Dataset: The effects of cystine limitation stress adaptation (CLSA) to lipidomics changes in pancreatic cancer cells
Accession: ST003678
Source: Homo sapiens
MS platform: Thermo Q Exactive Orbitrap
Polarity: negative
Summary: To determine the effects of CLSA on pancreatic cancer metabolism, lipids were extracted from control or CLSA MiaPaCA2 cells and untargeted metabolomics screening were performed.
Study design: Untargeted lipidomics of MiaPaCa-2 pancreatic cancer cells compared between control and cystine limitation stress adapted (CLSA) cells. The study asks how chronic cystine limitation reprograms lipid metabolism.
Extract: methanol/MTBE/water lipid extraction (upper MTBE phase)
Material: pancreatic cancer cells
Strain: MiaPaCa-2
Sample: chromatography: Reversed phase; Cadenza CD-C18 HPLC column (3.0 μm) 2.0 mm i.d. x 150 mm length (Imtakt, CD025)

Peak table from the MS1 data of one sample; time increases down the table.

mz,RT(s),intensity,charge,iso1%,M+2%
285.171,818,5.4e4,-,-,-
405.141,818,5.3e4,-,-,-
818.559,821,1.1e5,-,-,-
819.563,821,1.1e5,-,-,-
165.056,821,5.6e4,-,-,-
319.003,821,5.4e4,-,-,-
241.181,821,5.4e4,-,-,-
445.133,821,5.3e4,-,-,-
537.017,821,4.7e4,-,-,-
457.208,821,4.7e4,-,-,-
159.008,824,5.7e4,-,-,-
150.057,824,5.7e4,-,-,-
860.572,827,8.8e4,-,-,-
561.220,827,6.8e4,-,-,-
501.036,827,5.4e4,-,-,-
443.193,827,5.2e4,-,-,-
186.114,827,4.9e4,-,-,-
385.112,829,8.1e4,-,-,-
517.390,829,5.3e4,-,-,-
507.245,831,6.7e4,-,-,-
211.134,831,6.3e4,-,-,-
332.144,831,5.4e4,-,-,-
401.926,833,6.8e4,-,-,-
371.097,833,6.3e4,-,-,-
501.234,833,6.1e4,-,-,-
433.012,833,5.0e4,-,-,-
539.351,836,1.9e5,1,36,-
149.025,836,8.3e4,-,-,-
335.014,836,5.8e4,-,-,-
145.924,836,5.1e4,-,-,-
493.345,838,9.5e4,-,-,-
243.197,838,6.7e4,-,-,-
351.166,838,4.9e4,-,-,-
306.919,838,4.8e4,-,-,-
468.897,838,4.7e4,-,-,-
650.443,841,1.7e5,-,-,-
884.571,841,8.9e4,-,-,-
858.556,841,8.8e4,-,-,-
605.245,841,5.9e4,-,-,-
792.545,841,4.7e4,-,-,-
806.524,843,3.8e5,1,54,14
579.267,843,6.2e4,-,-,-
321.018,843,5.7e4,-,-,-
383.015,846,6.1e4,-,-,-
242.177,846,5.8e4,-,-,-
485.002,846,5.1e4,-,-,-
317.088,846,4.7e4,-,-,-
255.160,848,6.6e4,-,-,-
365.146,848,6.2e4,-,-,-
385.187,848,5.5e4,-,-,-
401.107,850,7.7e4,-,-,-
349.114,850,5.7e4,-,-,-
221.067,850,5.1e4,-,-,-
203.034,850,4.7e4,-,-,-
509.260,850,4.7e4,-,-,-
307.002,852,6.9e4,-,-,-
352.125,852,4.7e4,-,-,-
506.362,856,3.2e5,-,-,-
766.530,856,2.4e5,-,-,-
806.562,856,2.0e5,-,-,-
589.251,856,5.8e4,-,-,-
577.251,856,5.4e4,-,-,-
581.283,856,5.3e4,-,-,-
271.021,856,5.3e4,-,-,-
862.588,858,1.7e5,1,59,-
299.919,858,1.6e5,-,-,-
189.932,858,1.0e5,-,-,-
192.929,858,8.9e4,-,-,-
422.167,858,6.8e4,-,-,-
455.014,858,6.7e4,-,-,-
482.188,858,6.3e4,-,-,-
396.152,858,6.1e4,-,-,-
429.037,858,5.6e4,-,-,-
836.573,861,2.8e5,1,35,-
792.544,861,1.9e5,-,-,-
190.929,861,1.0e5,-,-,-
158.083,861,9.1e4,-,-,-
391.002,861,8.2e4,-,-,-
323.135,861,6.5e4,-,-,-
207.932,861,5.4e4,-,-,-
313.166,861,5.3e4,-,-,-
339.327,864,1.2e5,-,-,-
219.088,864,1.1e5,-,-,-
433.049,864,7.2e4,-,-,-
353.005,864,5.3e4,-,-,-
447.150,864,5.2e4,-,-,-
239.015,864,4.8e4,-,-,-
621.279,867,4.9e4,-,-,-
612.451,869,1.9e5,-,-,-
269.139,869,5.7e4,-,-,-
277.145,869,5.7e4,-,-,-
778.509,869,5.6e4,-,-,-
401.006,869,5.5e4,-,-,-
371.901,869,5.4e4,-,-,-
333.192,869,5.3e4,-,-,-
385.333,869,5.0e4,-,-,-
195.103,869,4.8e4,-,-,-
566.444,871,1.2e5,-,-,-
610.398,871,1.1e5,-,-,-
820.575,871,9.3e4,-,-,-
523.240,871,6.3e4,-,-,-
561.293,871,5.0e4,-,-,-
165.056,871,4.9e4,-,-,-
253.011,871,4.9e4,-,-,-
717.523,874,5.0e5,1,55,-
383.317,874,3.3e5,-,-,-
461.166,874,6.6e4,-,-,-
222.984,874,4.7e4,-,-,-
536.372,876,4.2e5,1,35,-
156.982,876,5.9e4,-,-,-
274.138,876,5.2e4,-,-,-
464.223,876,5.1e4,-,-,-
353.025,876,4.8e4,-,-,-
774.534,879,1.1e5,-,-,-
728.491,879,9.2e4,-,-,-
503.175,879,8.5e4,-,-,-
842.562,879,7.3e4,-,-,-
341.161,879,5.3e4,-,-,-
794.956,879,5.0e4,-,-,-
551.033,879,4.7e4,-,-,-
720.486,882,8.3e4,-,-,-
341.124,882,5.2e4,-,-,-
174.086,882,5.1e4,-,-,-
297.135,884,6.2e4,-,-,-
172.099,884,6.1e4,-,-,-
879.508,884,6.1e4,-,-,-
834.555,887,7.6e4,-,-,-
818.560,887,7.4e4,-,-,-
221.067,887,4.7e4,-,-,-
454.194,889,5.5e4,-,-,-
306.919,889,5.0e4,-,-,-
315.009,889,4.9e4,-,-,-
303.007,891,8.4e4,-,-,-
297.959,891,6.2e4,-,-,-
227.054,891,6.1e4,-,-,-
603.266,891,5.2e4,-,-,-
223.020,894,1.2e5,-,-,-
746.501,894,1.0e5,-,-,-
152.036,894,6.7e4,-,-,-
520.910,894,5.9e4,-,-,-
294.953,894,5.8e4,-,-,-
607.261,894,4.9e4,-,-,-
609.279,894,4.9e4,-,-,-
335.172,894,4.9e4,-,-,-
862.587,897,2.8e5,1,52,-
904.559,897,8.7e4,-,-,-
565.251,897,7.1e4,-,-,-
517.191,897,5.9e4,-,-,-
501.197,897,5.9e4,-,-,-
287.033,897,5.6e4,-,-,-
754.509,900,1.3e5,-,-,-
533.260,900,1.1e5,-,-,-
507.208,900,8.9e4,-,-,-
431.156,900,8.9e4,-,-,-
358.995,900,6.8e4,-,-,-
186.086,900,6.5e4,-,-,-
515.213,900,5.2e4,-,-,-
246.107,900,5.2e4,-,-,-
413.145,900,4.9e4,-,-,-
457.170,900,4.8e4,-,-,-
153.104,900,4.7e4,-,-,-
446.377,903,3.3e5,-,-,-
230.987,903,1.1e5,-,-,-
369.036,903,6.4e4,-,-,-
271.155,903,5.5e4,-,-,-
473.005,903,5.0e4,-,-,-
279.109,903,4.9e4,-,-,-
794.560,906,3.3e5,1,50,-
636.463,906,1.2e5,-,-,-
487.181,906,9.5e4,-,-,-
519.208,906,6.5e4,-,-,-
483.046,906,6.0e4,-,-,-
301.239,906,5.5e4,-,-,-
317.088,906,4.7e4,-,-,-
888.564,908,2.0e5,-,-,-
846.592,908,8.5e4,-,-,-
219.103,908,7.1e4,-,-,-
607.298,908,6.3e4,-,-,-
349.114,908,5.8e4,-,-,-
375.203,911,9.5e4,-,-,-
429.139,911,9.3e4,-,-,-
387.027,911,9.2e4,-,-,-
818.560,911,9.1e4,-,-,-
804.487,911,8.6e4,-,-,-
487.218,911,6.3e4,-,-,-
764.529,911,5.5e4,-,-,-
449.240,913,6.9e4,-,-,-
478.874,913,5.2e4,-,-,-
447.150,913,5.2e4,-,-,-
872.551,916,3.2e5,1,57,-
387.010,916,5.0e4,-,-,-
153.057,916,5.0e4,-,-,-
311.223,916,4.9e4,-,-,-
774.534,918,2.0e5,-,-,-
397.333,918,1.8e5,-,-,-
285.207,918,7.7e4,-,-,-
301.166,918,5.4e4,-,-,-
415.123,918,5.3e4,-,-,-
796.518,921,2.6e5,1,62,-
423.008,921,7.6e4,-,-,-
519.026,921,7.2e4,-,-,-
339.009,921,5.9e4,-,-,-
271.001,921,5.7e4,-,-,-
371.096,921,5.1e4,-,-,-
293.176,921,4.8e4,-,-,-
610.448,925,2.0e5,-,-,-
289.012,925,8.4e4,-,-,-
306.128,925,7.1e4,-,-,-
794.561,925,6.9e4,-,-,-
212.980,925,6.7e4,-,-,-
491.250,925,5.7e4,-,-,-
495.245,925,5.5e4,-,-,-
385.011,925,5.5e4,-,-,-
393.141,925,5.3e4,-,-,-
551.234,925,5.0e4,-,-,-
365.146,925,4.7e4,-,-,-
822.533,928,5.4e5,1,46,-
213.039,928,1.3e5,-,-,-
459.149,928,1.0e5,-,-,-
230.029,928,9.8e4,-,-,-
593.283,928,9.8e4,-,-,-
531.244,928,9.1e4,-,-,-
844.953,928,8.3e4,-,-,-
487.020,928,8.0e4,-,-,-
507.245,928,8.0e4,-,-,-
364.125,928,7.3e4,-,-,-
349.187,928,7.1e4,-,-,-
529.228,928,6.6e4,-,-,-
449.166,928,6.4e4,-,-,-
535.276,928,6.4e4,-,-,-
589.288,928,6.3e4,-,-,-
404.201,928,5.2e4,-,-,-
573.256,928,5.0e4,-,-,-
705.523,931,4.0e5,-,-,-
548.407,931,1.3e5,-,-,-
510.219,931,1.3e5,-,-,-
766.544,931,9.3e4,-,-,-
429.177,931,8.7e4,-,-,-
290.133,931,8.5e4,-,-,-
466.193,931,8.3e4,-,-,-
609.279,931,6.8e4,-,-,-
583.262,931,6.4e4,-,-,-
380.156,931,6.0e4,-,-,-
168.990,931,6.0e4,-,-,-
623.295,931,5.3e4,-,-,-
431.033,931,5.3e4,-,-,-
220.969,934,2.2e5,-,-,-
452.178,934,2.2e5,-,-,-
782.539,934,1.8e5,1,46,-
535.239,934,1.6e5,-,-,-
780.523,934,1.4e5,1,77,-
746.501,934,1.3e5,-,-,-
350.110,934,1.3e5,-,-,-
758.539,934,1.2e5,1,45,-
436.182,934,1.2e5,-,-,-
378.141,934,1.2e5,-,-,-
451.182,934,1.1e5,-,-,-
396.152,934,1.1e5,-,-,-
411.385,934,1.1e5,-,-,-
189.041,934,1.1e5,-,-,-
394.136,934,1.0e5,-,-,-
245.140,934,9.3e4,-,-,-
454.194,934,8.8e4,-,-,-
159.031,934,8.0e4,-,-,-
517.265,934,7.7e4,-,-,-
567.267,934,7.6e4,-,-,-
321.018,934,7.4e4,-,-,-
259.936,934,7.3e4,-,-,-
334.115,934,7.1e4,-,-,-
335.014,934,6.7e4,-,-,-
165.056,934,5.1e4,-,-,-
159.976,936,5.6e5,-,-,-
204.974,936,5.3e5,-,-,-
144.924,936,4.6e5,-,-,-
905.523,936,4.5e5,-,-,-
754.219,936,3.7e5,-,-,-
384.936,936,3.1e5,-,-,-
784.497,936,2.6e5,-,-,-
156.982,936,2.4e5,-,-,-
257.939,936,2.3e5,-,-,-
779.477,936,2.1e5,-,-,-
226.995,936,1.9e5,-,-,-
549.255,936,1.8e5,-,-,-
830.499,936,1.8e5,-,-,-
337.030,936,1.4e5,-,-,-
452.923,936,1.2e5,-,-,-
213.016,936,1.1e5,-,-,-
465.198,936,1.1e5,-,-,-
230.956,936,1.1e5,-,-,-
496.204,936,1.0e5,-,-,-
245.067,936,1.0e5,-,-,-
392.156,936,9.8e4,-,-,-
241.033,936,9.5e4,-,-,-
178.958,936,9.4e4,-,-,-
503.213,936,9.4e4,-,-,-
274.101,936,9.0e4,-,-,-
605.282,936,8.9e4,-,-,-
333.018,936,8.9e4,-,-,-
527.468,936,8.7e4,-,-,-
232.091,936,8.6e4,-,-,-
277.093,936,8.6e4,-,-,-
378.919,936,8.5e4,-,-,-
239.015,936,8.4e4,-,-,-
319.039,936,8.4e4,-,-,-
497.224,936,8.3e4,-,-,-
451.039,936,8.2e4,-,-,-
351.166,936,8.0e4,-,-,-
204.957,936,7.9e4,-,-,-
453.198,936,7.5e4,-,-,-
451.219,936,7.2e4,-,-,-
186.114,936,7.1e4,-,-,-
257.006,936,7.0e4,-,-,-
545.260,936,6.3e4,-,-,-
498.219,936,5.8e4,-,-,-
307.002,936,5.6e4,-,-,-
211.135,939,7.9e4,-,-,-
329.270,939,6.6e4,-,-,-
311.223,939,6.2e4,-,-,-
222.984,939,5.6e4,-,-,-
764.530,939,5.5e4,-,-,-
313.239,939,4.8e4,-,-,-
756.524,942,2.4e5,-,-,-
731.538,942,1.4e5,-,-,-
190.015,942,8.4e4,-,-,-
561.256,942,7.4e4,-,-,-
363.130,942,7.1e4,-,-,-
764.569,942,7.1e4,-,-,-
358.995,942,6.2e4,-,-,-
395.157,942,5.7e4,-,-,-
436.192,942,5.5e4,-,-,-
577.251,942,5.5e4,-,-,-
805.492,946,5.0e5,1,54,-
150.003,946,7.7e4,-,-,-
545.222,946,6.9e4,-,-,-
353.005,946,6.1e4,-,-,-
449.024,946,5.2e4,-,-,-
734.479,949,5.4e5,1,40,-
242.177,949,7.3e4,-,-,-
299.186,949,5.1e4,-,-,-
315.182,949,5.0e4,-,-,-
890.523,951,8.0e4,-,-,-
385.151,951,7.3e4,-,-,-
341.124,951,6.8e4,-,-,-
183.103,951,6.5e4,-,-,-
355.140,951,5.8e4,-,-,-
259.155,951,5.6e4,-,-,-
269.139,951,5.4e4,-,-,-
611.295,951,5.4e4,-,-,-
383.015,951,5.3e4,-,-,-
763.566,954,1.5e5,-,-,-
497.421,954,1.3e5,-,-,-
411.348,954,6.7e4,-,-,-
760.519,954,6.4e4,-,-,-
794.575,957,2.4e5,-,-,-
167.072,957,1.1e5,-,-,-
219.088,957,9.1e4,-,-,-
212.980,957,7.3e4,-,-,-
531.207,957,7.0e4,-,-,-
146.939,959,1.8e5,-,-,-
917.541,959,1.3e5,-,-,-
192.929,959,1.2e5,-,-,-
405.017,959,1.2e5,-,-,-
221.067,959,7.7e4,-,-,-
465.019,959,7.4e4,-,-,-
232.931,961,4.3e5,-,-,-
189.932,961,1.2e5,-,-,-
369.036,961,8.8e4,-,-,-
151.089,961,7.5e4,-,-,-
299.919,965,5.6e5,-,-,-
390.871,965,5.3e5,-,-,-
187.942,965,5.2e5,-,-,-
831.507,965,4.1e5,1,57,-
207.932,965,3.2e5,-,-,-
229.937,965,2.7e5,-,-,-
717.475,965,1.2e5,-,-,-
276.992,965,1.2e5,-,-,-
433.048,965,7.7e4,-,-,-
255.160,965,4.7e4,-,-,-
547.400,968,3.9e5,-,-,-
916.537,968,2.5e5,-,-,-
287.150,968,1.2e5,-,-,-
291.109,968,1.1e5,-,-,-
289.012,968,8.4e4,-,-,-
141.057,968,8.1e4,-,-,-
515.213,968,7.9e4,-,-,-
289.166,968,7.3e4,-,-,-
335.014,968,6.4e4,-,-,-
761.551,971,5.1e5,1,53,-
483.442,971,1.2e5,-,-,-
180.990,971,1.2e5,-,-,-
149.025,971,9.0e4,-,-,-
194.083,971,8.5e4,-,-,-
362.154,971,7.9e4,-,-,-
216.014,971,7.4e4,-,-,-
445.245,971,7.4e4,-,-,-
401.145,971,6.5e4,-,-,-
257.176,971,5.8e4,-,-,-
820.575,974,4.2e5,1,53,-
259.001,974,2.4e5,-,-,-
367.359,974,2.2e5,-,-,-
